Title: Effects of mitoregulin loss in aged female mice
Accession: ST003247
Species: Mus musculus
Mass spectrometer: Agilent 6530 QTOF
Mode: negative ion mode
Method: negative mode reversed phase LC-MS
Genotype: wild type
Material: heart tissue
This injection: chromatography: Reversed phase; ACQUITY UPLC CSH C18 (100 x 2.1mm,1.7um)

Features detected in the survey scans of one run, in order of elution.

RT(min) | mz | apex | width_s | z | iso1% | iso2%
9.80 | 822.6 | 3.8e2 | 4 | - | - | -
9.80 | 779.6 | 2.9e2 | 5 | - | - | -
9.83 | 877.7 | 4.8e2 | 8 | - | - | -
9.86 | 835.6 | 2.5e2 | 4 | - | - | -
9.87 | 183.0 | 3.1e2 | 6 | - | - | -
9.89 | 749.5 | 3.4e2 | 10 | - | - | -
9.92 | 856.6 | 5.0e2 | 10 | - | - | -
9.92 | 811.6 | 3.7e2 | 4 | - | - | -
9.92 | 881.6 | 3.1e2 | 24 | - | - | -
9.98 | 820.6 | 3.5e2 | 6 | - | - | -
9.99 | 183.0 | 3.7e2 | 17 | - | - | -
10.12 | 768.5 | 3.3e2 | 7 | - | - | -
10.12 | 757.6 | 3.2e2 | 5 | - | - | -
10.14 | 644.6 | 4.8e2 | 6 | - | - | -
10.15 | 924.6 | 3.6e2 | 5 | - | - | -
10.17 | 874.7 | 4.2e2 | 5 | - | - | -
10.17 | 720.6 | 3.9e2 | 4 | 1 | 62 | -
10.17 | 316.7 | 3.1e2 | 16 | - | - | -
10.19 | 787.5 | 3.3e2 | 4 | - | - | -
10.21 | 836.6 | 3.0e2 | 9 | - | - | -
10.24 | 587.3 | 3.0e2 | 9 | - | - | -
10.25 | 722.6 | 2.9e2 | 3 | - | - | -
10.36 | 316.7 | 2.5e2 | 3 | - | - | -
10.37 | 877.6 | 5.2e2 | 3 | - | - | -
10.37 | 856.6 | 5.1e2 | 10 | - | - | -
10.37 | 836.5 | 5.1e2 | 9 | - | - | -
10.37 | 808.6 | 4.9e2 | 4 | - | - | -
10.37 | 758.6 | 4.0e2 | 9 | - | - | -
10.37 | 751.6 | 3.9e2 | 4 | - | - | -
10.37 | 1100.8 | 3.2e2 | 4 | - | - | -
10.38 | 782.6 | 4.9e2 | 3 | - | - | -
10.38 | 938.7 | 4.5e2 | 4 | - | - | -
10.38 | 810.6 | 4.1e2 | 3 | - | - | -
10.38 | 796.5 | 3.0e2 | 3 | - | - | -
10.38 | 1026.7 | 2.9e2 | 4 | - | - | -
10.39 | 932.5 | 4.6e2 | 4 | 1 | 78 | -
10.40 | 586.3 | 3.3e2 | 4 | - | - | -
10.42 | 181.1 | 4.8e2 | 5 | - | - | -
10.42 | 325.2 | 4.1e2 | 8 | - | - | -
10.42 | 654.6 | 3.4e2 | 5 | - | - | -
